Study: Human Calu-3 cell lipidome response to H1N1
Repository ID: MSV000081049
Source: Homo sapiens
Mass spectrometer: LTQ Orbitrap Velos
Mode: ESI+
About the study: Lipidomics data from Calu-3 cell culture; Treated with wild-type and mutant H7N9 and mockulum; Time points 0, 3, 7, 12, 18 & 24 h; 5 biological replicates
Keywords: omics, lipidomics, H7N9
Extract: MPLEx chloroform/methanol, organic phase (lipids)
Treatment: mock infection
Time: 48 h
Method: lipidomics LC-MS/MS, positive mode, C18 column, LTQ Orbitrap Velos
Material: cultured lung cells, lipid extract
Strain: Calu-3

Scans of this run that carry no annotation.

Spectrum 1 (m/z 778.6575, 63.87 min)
peak_mz = [654.6885, 184.0522, 185.0323, 735.6671, 186.1226, 655.7800];
intensity = [1000, 255, 77, 29, 23, 20];

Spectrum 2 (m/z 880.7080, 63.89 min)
peak_mz = [184.0590, 821.6736, 185.0632, 697.7107, 862.7489, 739.8867, 863.7684, 820.7816, 871.5288, 592.6730, 186.1505, 850.0739, 532.2998, 594.5811, 837.8823, 610.4740, 795.8114, 529.5093, 782.8478, 865.1632, 822.5822, 819.3590];
intensity = [1000, 368, 255, 247, 198, 105, 103, 78, 74, 65, 65, 53, 49, 38, 37, 34, 34, 34, 33, 33, 32, 31];

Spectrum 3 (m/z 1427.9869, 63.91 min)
peak_mz = [1410.3541, 1409.6417, 577.6691, 881.4924, 851.5017, 840.7670, 1370.0990, 837.5642, 1013.9292, 1354.3501, 1171.8964, 930.1282, 1367.9636, 603.6555, 1411.0555, 988.9257, 1362.0598, 1050.8137, 629.4945, 550.6843, 1255.7971, 803.7576];
intensity = [1000, 569, 384, 302, 275, 242, 214, 208, 208, 183, 182, 181, 180, 172, 172, 159, 151, 140, 129, 122, 118, 102];

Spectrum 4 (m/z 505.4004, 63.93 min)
peak_mz = [487.4749, 461.4946, 488.2226, 500.1147, 446.4493, 135.0992, 364.3021, 264.3058, 249.1035];
intensity = [1000, 626, 419, 396, 378, 314, 308, 225, 133];

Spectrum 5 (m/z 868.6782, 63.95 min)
peak_mz = [868.6783, 184.0798, 825.7095, 850.6558, 503.2799, 851.4648, 685.5695, 612.4520, 808.6843, 811.9470, 795.6418, 809.7167, 464.2876, 577.6292, 639.0305, 755.8802, 744.5264, 531.6299, 487.3827, 806.4877, 845.7312, 658.6494];
intensity = [1000, 904, 209, 202, 180, 145, 132, 121, 102, 91, 84, 78, 73, 69, 61, 59, 56, 54, 53, 53, 53, 52];

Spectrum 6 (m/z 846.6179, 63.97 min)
peak_mz = [573.6385, 787.6742, 184.1285, 748.7560, 661.8584, 828.7318, 784.9602, 803.8276, 594.4507, 565.3761, 598.5447, 275.0483, 456.3574, 562.5098, 663.9010, 531.3174, 464.4065, 619.7587, 788.8146, 574.2741, 659.7883, 816.7717];
intensity = [1000, 625, 516, 333, 313, 178, 142, 126, 97, 94, 94, 80, 80, 76, 76, 73, 73, 70, 67, 66, 63, 62];

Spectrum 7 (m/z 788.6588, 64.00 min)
peak_mz = [184.0410, 770.9219, 643.8054, 538.3701, 531.5120, 505.3153, 520.1415, 665.6749];
intensity = [1000, 111, 42, 36, 31, 29, 22, 22];

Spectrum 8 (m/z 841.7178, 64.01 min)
peak_mz = [184.0397, 833.3776, 659.5577, 812.7136, 487.9623, 783.5900, 824.8442, 787.6753, 418.2048, 764.8688, 522.3916, 532.4554, 632.8695, 537.6422, 464.4882, 799.7283];
intensity = [1000, 166, 129, 105, 100, 96, 73, 65, 61, 47, 41, 41, 41, 38, 37, 20];

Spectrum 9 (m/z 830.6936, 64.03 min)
peak_mz = [184.0134, 185.0320, 689.7427, 186.0473, 771.5908, 688.7540];
intensity = [1000, 254, 150, 76, 24, 21];

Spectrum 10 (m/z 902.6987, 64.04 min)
peak_mz = [183.9878, 843.7487, 842.7738, 592.6245, 884.9696, 464.4821, 719.8057, 520.6327, 761.6726, 884.0582, 718.6509, 397.2616, 893.8092, 872.1414, 885.9005, 492.5030, 546.8030, 593.7217, 548.2474];
intensity = [1000, 711, 261, 103, 88, 50, 42, 39, 32, 30, 28, 26, 25, 24, 23, 22, 22, 20, 20];

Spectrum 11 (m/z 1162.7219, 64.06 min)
peak_mz = [957.4893, 1145.9790, 1104.4995, 775.7092, 735.0696, 639.5460, 1039.0784, 1145.0814, 379.2680, 398.2883, 519.0179, 1031.8063, 546.3916, 1011.9977, 603.4509, 668.8156, 1063.9568, 1119.1158, 620.7850, 916.3992, 689.4839, 1128.0023];
intensity = [1000, 540, 503, 390, 380, 333, 314, 314, 283, 236, 217, 212, 204, 177, 167, 158, 152, 145, 135, 134, 131, 129];

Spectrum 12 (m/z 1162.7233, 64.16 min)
peak_mz = [904.0646, 1144.1196, 601.3880, 492.3745, 893.8105, 1137.8728, 639.5377, 1112.8367, 633.9557, 597.5449, 819.0438, 1005.3588, 637.4608, 1048.7275, 559.7477, 949.6893, 1102.9890, 575.2841, 708.5581, 952.6001, 1104.5731, 617.6884];
intensity = [1000, 874, 710, 581, 556, 495, 483, 473, 453, 452, 435, 424, 417, 398, 345, 345, 327, 323, 312, 295, 283, 272];

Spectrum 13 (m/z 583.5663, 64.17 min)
peak_mz = [565.7565, 542.5936, 549.0741, 415.3035, 326.1874, 291.0570, 536.9963, 566.8977, 484.3444, 209.2357, 447.4251, 527.3054, 344.7310];
intensity = [1000, 625, 582, 549, 440, 434, 244, 210, 204, 147, 132, 105, 80];

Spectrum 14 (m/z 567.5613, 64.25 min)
peak_mz = [310.3176, 311.3369, 292.3452, 253.1733, 309.2667, 169.1421, 183.2173, 298.2654, 254.3064, 170.1508, 297.3140, 127.0806, 293.2352, 156.1520, 184.2301, 197.1436, 211.8416, 123.0734, 128.1243, 113.0821, 506.5807, 137.0801];
intensity = [1000, 500, 431, 422, 412, 378, 371, 328, 258, 224, 191, 180, 172, 150, 148, 126, 121, 104, 100, 99, 84, 78];

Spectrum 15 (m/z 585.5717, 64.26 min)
peak_mz = [567.7143, 549.8189, 319.3214, 396.1844, 570.1977, 431.1203, 523.4725, 235.1945, 492.3811, 577.2888, 174.9824];
intensity = [1000, 955, 693, 518, 434, 365, 357, 296, 280, 266, 210];

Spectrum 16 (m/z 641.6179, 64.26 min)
peak_mz = [283.2933, 284.3327, 342.2851, 297.3419, 583.1362, 543.5192, 490.5588, 609.4532, 443.4037, 623.3577, 361.2106, 213.0884, 585.4245, 451.3239];
intensity = [1000, 989, 531, 385, 376, 359, 327, 316, 302, 282, 281, 280, 230, 127];

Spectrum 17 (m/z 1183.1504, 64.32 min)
peak_mz = [1165.3171, 594.9933, 1147.0601, 1152.0747, 1120.8832, 643.7594, 986.8770, 575.6696, 856.6912, 522.3961, 883.5967, 925.5192, 570.5792, 580.6531, 914.6371, 945.0514, 558.4369, 1014.2023, 593.4576, 1124.9868, 920.5259, 955.6328];
intensity = [1000, 922, 807, 803, 621, 519, 452, 446, 430, 425, 387, 370, 361, 334, 311, 304, 298, 288, 274, 270, 245, 238];

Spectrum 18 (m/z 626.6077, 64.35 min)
peak_mz = [626.6168, 608.6486, 609.5819, 339.2827, 618.1317, 570.5325, 584.0664, 596.8405, 369.2352, 341.2694, 406.2970, 533.4420, 568.7043, 414.7065, 285.1923, 610.3887, 192.0126, 387.2783, 527.2274, 325.2701, 283.2697, 340.3237];
intensity = [1000, 249, 121, 68, 50, 42, 41, 37, 35, 28, 28, 26, 26, 23, 22, 22, 19, 19, 18, 17, 17, 16];

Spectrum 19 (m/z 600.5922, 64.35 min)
peak_mz = [265.2746, 319.3404, 527.6259, 135.1187, 509.5298, 247.2756, 321.3826, 175.1620, 264.2418, 177.1884, 429.2902, 215.1818, 488.1527, 545.6823, 134.0469, 502.5058, 203.0959, 339.2415, 149.1573, 197.1181, 383.3529, 301.2365];
intensity = [1000, 805, 688, 514, 500, 434, 434, 298, 282, 269, 249, 233, 180, 175, 171, 165, 156, 153, 149, 147, 135, 121];

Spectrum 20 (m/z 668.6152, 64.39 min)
peak_mz = [650.6433, 284.2946, 311.2943, 266.2842, 312.2968, 283.2620, 384.3814, 632.6378, 313.3015, 647.4480, 404.2585, 503.0259, 122.9995, 95.0855, 278.3484, 624.5936, 259.7874, 208.8727, 480.3235, 167.0671, 451.8901, 97.9403];
intensity = [1000, 315, 311, 205, 125, 117, 115, 109, 71, 57, 46, 44, 42, 41, 39, 36, 35, 34, 33, 32, 31, 31];

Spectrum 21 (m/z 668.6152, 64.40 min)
peak_mz = [650.6555, 633.6489, 651.6167, 311.2742, 339.3153, 341.3498, 369.4096, 395.3529, 367.2919, 313.2852, 283.2114, 312.3051];
intensity = [1000, 285, 269, 83, 69, 64, 63, 50, 48, 43, 36, 36];

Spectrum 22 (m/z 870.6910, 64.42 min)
peak_mz = [184.0404, 814.3910, 843.4731, 587.4507, 815.4407, 788.6285, 747.5968, 598.6458, 852.9495, 632.5958, 694.9694, 862.1510, 256.2783, 853.9270, 585.3958, 630.4873, 505.2589, 644.6655, 462.3833, 648.3494, 812.6844, 851.7572];
intensity = [1000, 954, 668, 314, 264, 261, 195, 177, 145, 125, 125, 115, 109, 108, 108, 106, 106, 94, 93, 92, 87, 86];

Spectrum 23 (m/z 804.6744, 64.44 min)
peak_mz = [184.0012, 184.9942, 186.0206, 804.6759];
intensity = [1000, 333, 128, 63];

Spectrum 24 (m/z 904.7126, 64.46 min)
peak_mz = [184.0320, 710.5259, 845.6425, 886.8904, 709.5533, 619.8469, 844.7429, 520.6307, 721.8267, 711.4022, 464.3877, 874.8881, 846.8966, 817.3855, 492.5046, 886.2024, 592.6197, 851.6229, 646.7181, 861.5240, 645.8019, 849.7302];
intensity = [1000, 524, 411, 141, 134, 125, 108, 106, 105, 93, 89, 83, 80, 79, 79, 76, 67, 63, 62, 62, 59, 51];

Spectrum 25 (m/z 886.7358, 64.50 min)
peak_mz = [868.3903, 827.7515, 184.0817, 843.6650, 845.2778, 630.5262, 698.4503, 482.3758, 628.5016, 606.0420, 709.5039, 800.4531, 745.7261, 869.1270, 563.2531, 700.5443, 756.7830, 866.2874, 850.0322, 603.3018, 250.9627, 574.5656];
intensity = [1000, 592, 541, 409, 380, 374, 341, 338, 337, 304, 304, 298, 298, 296, 289, 267, 241, 219, 184, 182, 180, 178];

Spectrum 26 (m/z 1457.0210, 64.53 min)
peak_mz = [809.4598, 810.5209, 608.2809, 1104.5543, 754.8556, 824.6255, 880.6052, 769.5946, 1188.8076, 992.0516, 606.8062, 955.6184, 895.4967, 863.2538, 1400.9591, 1269.9608, 1407.9675, 857.6976, 463.1602, 858.6829, 1414.0762, 620.9229];
intensity = [1000, 854, 240, 235, 208, 189, 188, 186, 172, 167, 146, 141, 140, 131, 128, 123, 122, 118, 116, 109, 108, 105];

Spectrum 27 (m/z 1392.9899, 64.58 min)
peak_mz = [1352.8779, 1357.1626, 1335.6857, 337.1723, 1348.6494, 1053.6038, 1275.2587, 983.8407, 1326.1802, 1280.8871, 768.6498, 819.5348, 1338.1033, 555.5003, 1334.8605, 1113.2656, 1375.6940, 581.5236, 893.6562, 705.3934, 1121.1329, 549.7271];
intensity = [1000, 739, 674, 562, 558, 557, 546, 506, 477, 412, 391, 376, 358, 341, 256, 250, 248, 209, 188, 137, 112, 86];

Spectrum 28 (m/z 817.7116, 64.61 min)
peak_mz = [184.0028, 799.8055, 185.1230, 758.6154, 186.1558];
intensity = [1000, 244, 97, 42, 33];

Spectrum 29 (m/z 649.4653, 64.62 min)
peak_mz = [443.3599, 442.4227, 593.4791, 441.3166, 444.3277, 594.4795, 592.7794, 631.6325, 386.3993, 387.3456, 347.1553, 606.7225];
intensity = [1000, 842, 580, 258, 190, 148, 97, 52, 50, 35, 29, 28];

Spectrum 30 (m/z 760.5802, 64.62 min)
peak_mz = [184.0348, 742.4794, 700.3141, 703.0648, 509.1180, 751.2317, 539.3711, 632.1375];
intensity = [1000, 96, 52, 39, 31, 31, 29, 24];

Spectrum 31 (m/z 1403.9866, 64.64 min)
peak_mz = [756.4993, 755.5088, 757.3745, 1385.0884, 576.7435, 1182.4126, 1344.0419, 1368.4313, 827.6937, 789.8766, 1196.8623, 1262.2391, 1350.6222, 1105.7832, 839.0082, 712.8469, 1191.1472, 1183.2899, 1150.0167, 1214.0508, 562.6948, 889.7860];
intensity = [1000, 635, 539, 478, 477, 460, 361, 335, 315, 252, 240, 234, 228, 227, 215, 205, 196, 195, 193, 193, 182, 176];

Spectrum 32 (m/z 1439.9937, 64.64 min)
peak_mz = [865.5953, 847.4902, 837.4897, 891.5585, 575.6390, 893.8300, 866.8002, 839.5919, 875.6504, 593.3207, 975.7839, 1422.2367, 819.3883, 864.6742, 565.2140, 1367.1619, 766.8646, 605.2524, 776.7565, 1108.1683, 551.6873, 521.8187];
intensity = [1000, 309, 191, 179, 162, 127, 126, 123, 106, 83, 80, 79, 67, 64, 61, 57, 56, 53, 52, 52, 51, 51];

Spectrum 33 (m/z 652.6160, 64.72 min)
peak_mz = [634.8977, 307.2017, 223.0440, 347.3399, 635.5534, 368.6591, 437.4457, 272.3015, 633.6202, 576.6551, 187.1367, 289.9323];
intensity = [1000, 402, 348, 328, 241, 215, 199, 199, 177, 143, 131, 65];

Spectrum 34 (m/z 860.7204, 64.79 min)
peak_mz = [184.1095, 801.3466, 736.5839, 787.7965, 846.5753, 803.3258, 817.3735, 709.6140, 719.7244, 595.0472, 805.4131, 757.3112, 830.6528, 519.2628, 597.5836, 491.4655, 678.7316, 681.5754, 807.9033, 718.6561, 634.7727, 737.5010];
intensity = [1000, 960, 764, 713, 670, 628, 619, 516, 508, 479, 443, 405, 398, 389, 386, 362, 307, 302, 267, 257, 249, 243];

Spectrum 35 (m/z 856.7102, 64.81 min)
peak_mz = [184.0221, 574.5238, 838.8864, 839.8563, 600.5779, 573.4424, 629.8226, 604.4561, 602.6736, 185.0666, 715.7117, 537.5714, 808.8127, 186.0720, 769.6957, 487.4219, 453.3766, 782.9305, 813.8784, 307.2428, 758.8575, 500.5800];
intensity = [1000, 251, 227, 213, 207, 204, 160, 117, 117, 106, 106, 103, 92, 87, 79, 77, 71, 65, 62, 61, 55, 49];

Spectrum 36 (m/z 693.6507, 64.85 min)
peak_mz = [184.0730, 185.0769, 348.1821, 347.1747, 349.1826];
intensity = [1000, 144, 35, 24, 23];

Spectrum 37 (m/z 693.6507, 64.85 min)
peak_mz = [693.6567, 184.0418, 675.5622, 185.0848, 347.3046, 635.3817, 461.3407, 665.5890, 279.2821, 404.2345, 453.4423, 460.3446, 666.4192, 658.8936, 676.8133, 487.3645, 451.4243, 411.2850, 685.7205, 482.4789, 509.6017, 589.6280];
intensity = [1000, 517, 92, 87, 79, 70, 65, 61, 47, 43, 35, 33, 29, 28, 28, 27, 26, 25, 25, 24, 24, 21];

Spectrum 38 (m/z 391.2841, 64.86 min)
peak_mz = [294.2653, 373.2857, 375.0301, 242.1965, 177.0812, 332.2155, 217.1553, 349.2618, 335.3029, 171.0986, 307.6809, 149.1133, 105.0869];
intensity = [1000, 158, 103, 61, 52, 41, 36, 35, 35, 30, 27, 25, 21];

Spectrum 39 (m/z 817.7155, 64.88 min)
peak_mz = [183.9570, 721.6746, 185.0182, 801.9025, 634.6271, 760.6748, 379.3572, 532.4455, 710.7271, 802.7773, 186.0841, 378.4337, 563.4868, 525.5196, 755.8583, 676.0089, 301.0246, 567.5865, 759.5277, 479.2606, 695.8513, 761.8586];
intensity = [1000, 484, 374, 223, 118, 95, 66, 48, 47, 47, 45, 45, 42, 40, 39, 39, 36, 35, 32, 30, 27, 27];

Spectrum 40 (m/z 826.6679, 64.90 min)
peak_mz = [184.0505, 767.6768, 621.6795, 766.6647, 515.3416, 756.6769, 558.6234, 809.7412, 807.8892];
intensity = [1000, 380, 51, 51, 41, 36, 32, 29, 26];

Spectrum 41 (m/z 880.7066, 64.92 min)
peak_mz = [184.0750, 821.6935, 598.8365, 184.9854, 623.7128, 739.9543, 696.8638, 757.4509, 358.3734, 640.5176, 627.7899, 403.2993, 607.5624, 357.1519, 594.5776, 695.6246, 496.4606, 637.6380, 463.4463, 735.4716, 597.4939, 650.7203];
intensity = [1000, 233, 202, 188, 175, 156, 140, 127, 121, 121, 115, 108, 99, 96, 92, 87, 79, 79, 77, 73, 70, 68];

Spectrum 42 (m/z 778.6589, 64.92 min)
peak_mz = [184.0167, 185.0516, 654.6771, 185.9885, 778.6542, 593.5662, 392.3469, 760.6681, 743.7599, 540.5103, 387.3601];
intensity = [1000, 308, 177, 132, 121, 40, 38, 37, 35, 20, 20];

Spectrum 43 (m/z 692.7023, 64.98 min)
peak_mz = [183.9743, 674.6942, 675.5678, 657.6189, 634.5912, 656.7208, 404.3697, 403.3511, 608.3179, 340.2007, 577.6130, 262.3041, 679.3965, 309.3746, 556.2068, 676.5433, 460.4886, 618.6303];
intensity = [1000, 211, 86, 60, 45, 37, 33, 32, 26, 25, 25, 25, 23, 21, 21, 20, 20, 20];

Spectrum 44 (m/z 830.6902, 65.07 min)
peak_mz = [183.9938, 185.0335, 689.6921, 186.0111, 574.6190];
intensity = [1000, 195, 115, 82, 35];

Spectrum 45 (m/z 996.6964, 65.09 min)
peak_mz = [978.8538, 745.5342, 958.0481, 844.8088, 682.4987, 865.7286, 791.4083, 981.5109, 740.6410, 657.2465, 955.3910, 625.5123, 792.7192, 934.2970, 959.1283, 213.1556, 741.9568];
intensity = [1000, 983, 865, 623, 454, 436, 429, 404, 352, 339, 318, 312, 297, 189, 187, 185, 178];

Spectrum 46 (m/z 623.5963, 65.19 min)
peak_mz = [605.6190, 381.3834, 313.2460, 606.5956, 337.3050, 567.4734, 367.4380, 614.2904, 299.2643, 339.2993];
intensity = [1000, 180, 143, 54, 38, 37, 35, 29, 25, 21];

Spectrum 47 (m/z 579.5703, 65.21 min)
peak_mz = [453.2437, 561.3505, 454.4532, 315.1511, 524.3279, 165.2126, 248.1854, 328.2214, 327.2371, 467.3775, 437.8478, 249.2623, 313.2059, 183.0097, 562.3812, 288.2253, 368.1879, 355.2537, 536.4626, 406.3648, 559.7079, 267.2286];
intensity = [1000, 210, 189, 186, 173, 158, 138, 118, 117, 105, 94, 89, 78, 78, 76, 73, 72, 63, 63, 62, 62, 59];

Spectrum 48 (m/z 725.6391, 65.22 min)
peak_mz = [708.9872, 710.0634, 439.5184, 628.3361, 349.1376, 721.2538, 601.7858, 667.1458, 681.5350, 343.3515, 201.0159, 556.7333, 671.3556, 474.0974, 599.6154, 472.0974, 291.1719, 651.8199, 542.5576, 173.1634, 595.5249, 151.0812];
intensity = [1000, 973, 917, 905, 882, 780, 775, 690, 651, 651, 650, 560, 536, 501, 493, 372, 303, 291, 271, 257, 230, 227];

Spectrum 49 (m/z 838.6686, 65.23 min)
peak_mz = [779.6804, 820.7897, 655.5958, 474.4910, 658.7665, 502.5103, 390.3200, 740.8154, 184.0453, 500.5123, 809.0590, 555.7191, 449.7273, 265.1533, 654.9393, 538.2900, 836.6667, 447.4451, 492.4916, 676.7437, 775.7461, 601.7815];
intensity = [1000, 293, 173, 130, 118, 85, 61, 41, 41, 40, 37, 35, 35, 33, 33, 31, 28, 25, 25, 25, 24, 24];

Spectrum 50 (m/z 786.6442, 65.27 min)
peak_mz = [183.9920, 392.2744, 786.6460, 395.3739, 768.9265, 364.3065, 743.7729, 448.4952, 420.2360, 487.5266, 339.2886, 750.8376, 423.4241, 614.6494, 700.2957, 740.6451, 416.0942, 727.7015, 769.7223, 736.4838, 504.4343];
intensity = [1000, 349, 203, 123, 99, 93, 68, 66, 57, 49, 41, 39, 36, 29, 29, 29, 27, 24, 24, 23, 21];

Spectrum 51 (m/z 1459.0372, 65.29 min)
peak_mz = [859.7755, 1379.4244, 1120.9961, 1120.0656, 973.9951, 1427.2070, 575.5523, 836.4161, 601.5688, 856.6218, 813.7848, 853.7020, 885.8079, 863.2853, 1454.3384, 1093.8965, 839.2816, 1231.4221, 1414.1112, 834.6267, 861.5000, 1398.8979];
intensity = [1000, 627, 609, 576, 492, 433, 344, 336, 335, 327, 284, 256, 248, 241, 241, 229, 227, 224, 223, 204, 151, 144];

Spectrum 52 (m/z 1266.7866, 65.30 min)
peak_mz = [1249.5259, 1054.7134, 1214.6318, 325.3162, 707.7074, 1208.0431, 1011.8843, 801.8302, 1207.2340, 930.9753, 517.8602, 1252.1476, 1235.9055, 536.6835, 937.1429, 1149.8422];
intensity = [1000, 538, 465, 447, 355, 336, 332, 286, 278, 275, 263, 206, 201, 179, 143, 86];

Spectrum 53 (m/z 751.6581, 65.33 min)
peak_mz = [184.0729, 653.4926, 185.0766, 186.0770, 187.0806, 327.1747, 141.0925, 104.9744, 689.6317, 152.8880, 307.0877, 267.8405, 553.5049, 175.1659, 198.1960, 736.6049];
intensity = [1000, 609, 322, 289, 54, 54, 33, 32, 32, 30, 28, 28, 27, 27, 26, 25];

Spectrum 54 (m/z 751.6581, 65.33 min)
peak_mz = [653.5420, 184.0393, 364.3001, 733.6877, 390.2864, 185.0879, 734.5568, 365.3692, 391.3777, 735.5573, 709.6211, 186.0164, 708.8617, 388.3680, 610.7380, 628.5853, 732.7001, 654.7239, 387.2997, 361.3084, 627.6287, 392.2783];
intensity = [1000, 381, 144, 144, 115, 114, 96, 86, 80, 70, 57, 57, 49, 45, 40, 37, 37, 35, 34, 33, 31, 27];

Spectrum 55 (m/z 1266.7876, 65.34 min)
peak_mz = [880.8949, 749.1199, 906.7655, 275.1880, 1008.9575];
intensity = [1000, 479, 264, 165, 139];

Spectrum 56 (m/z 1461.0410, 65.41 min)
peak_mz = [860.3944, 885.4622, 1442.6722, 604.5253, 871.5287, 867.6500, 1088.0918, 859.4700, 1425.4221, 1196.9155, 588.5081, 826.6530, 886.4645, 603.4564, 857.5552, 861.6058, 872.6589, 851.5233, 601.5677, 1379.2400, 898.8108, 1443.7330];
intensity = [1000, 837, 685, 573, 492, 426, 404, 368, 366, 345, 333, 326, 323, 311, 290, 278, 272, 271, 270, 251, 250, 247];

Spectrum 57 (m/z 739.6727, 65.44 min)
peak_mz = [453.3801, 593.6979, 615.6807, 641.4575, 722.0508, 454.0274, 371.3663, 604.6591, 594.6352, 679.8384, 538.6438, 283.1879, 399.1836, 297.3512, 732.7600, 730.7534, 695.4263, 349.3541, 547.2902, 726.8214, 696.0779, 631.5367];
intensity = [1000, 672, 278, 235, 226, 111, 108, 96, 86, 83, 80, 80, 78, 76, 72, 71, 65, 62, 60, 59, 55, 49];

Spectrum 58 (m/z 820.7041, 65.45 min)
peak_mz = [184.0730, 98.0965, 185.0765, 723.5322, 467.3747, 468.3760, 803.6924, 186.0772, 552.5012, 551.5092, 327.1766, 464.3394, 494.2553, 602.7680, 109.1020, 325.8273, 365.9002, 291.8537];
intensity = [1000, 227, 172, 163, 102, 95, 64, 61, 55, 33, 33, 23, 23, 22, 22, 22, 21, 21];

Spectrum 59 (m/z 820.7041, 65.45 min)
peak_mz = [723.6108, 552.6932, 467.4991, 693.1396, 184.1169, 762.9149, 803.7677, 699.5032, 778.6129, 636.7183, 743.6320, 639.3676, 763.5969, 590.7480, 550.5711, 440.4867, 375.3760, 734.6544, 474.5517, 804.9246, 792.9113, 485.3511];
intensity = [1000, 195, 153, 119, 108, 74, 72, 71, 68, 61, 60, 56, 55, 47, 45, 34, 32, 31, 31, 31, 30, 29];

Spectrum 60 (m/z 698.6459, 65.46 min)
peak_mz = [440.4870, 326.3589, 642.6391, 441.6545, 309.0531, 654.1937, 683.8668, 413.4418, 334.2097, 527.4619, 697.0471, 680.8848, 682.5622, 328.2552, 460.3465, 384.3388, 445.2394, 654.8355, 600.5012, 156.1095, 681.5577, 493.2682];
intensity = [1000, 907, 638, 570, 476, 473, 467, 389, 358, 325, 313, 312, 300, 299, 277, 268, 239, 171, 160, 145, 98, 72];

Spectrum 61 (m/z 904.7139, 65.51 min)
peak_mz = [184.0141, 592.5337, 763.7871, 721.7007, 886.3733, 861.8367, 845.7596, 844.9620, 868.8954, 620.0309, 886.9968, 184.8993, 846.7766];
intensity = [1000, 132, 113, 66, 55, 49, 49, 45, 35, 32, 28, 27, 27];

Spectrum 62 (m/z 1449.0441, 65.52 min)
peak_mz = [848.5903, 847.6210, 874.6031, 876.6321, 849.5878, 875.6018, 601.6198, 873.4899, 850.4630, 846.6870, 602.6371, 600.5529, 574.5672, 599.5275, 573.5758, 899.3541, 575.4886, 845.6395, 872.5461, 881.5732, 855.7095, 854.3796];
intensity = [1000, 657, 585, 496, 486, 486, 295, 280, 277, 194, 194, 174, 158, 148, 146, 134, 121, 118, 114, 102, 98, 94];

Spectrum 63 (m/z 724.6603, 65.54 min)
peak_mz = [364.3402, 681.5895, 706.7383, 682.6481, 707.6208, 386.2192, 459.2712, 600.5891, 361.3282, 667.3209, 519.5261, 311.3265, 283.2801, 343.0179, 680.5793, 579.6641, 404.8374, 626.5057, 408.4273, 438.3909, 315.2914, 362.0637];
intensity = [1000, 961, 730, 209, 187, 175, 172, 150, 145, 137, 119, 111, 94, 79, 74, 74, 72, 66, 66, 65, 62, 57];
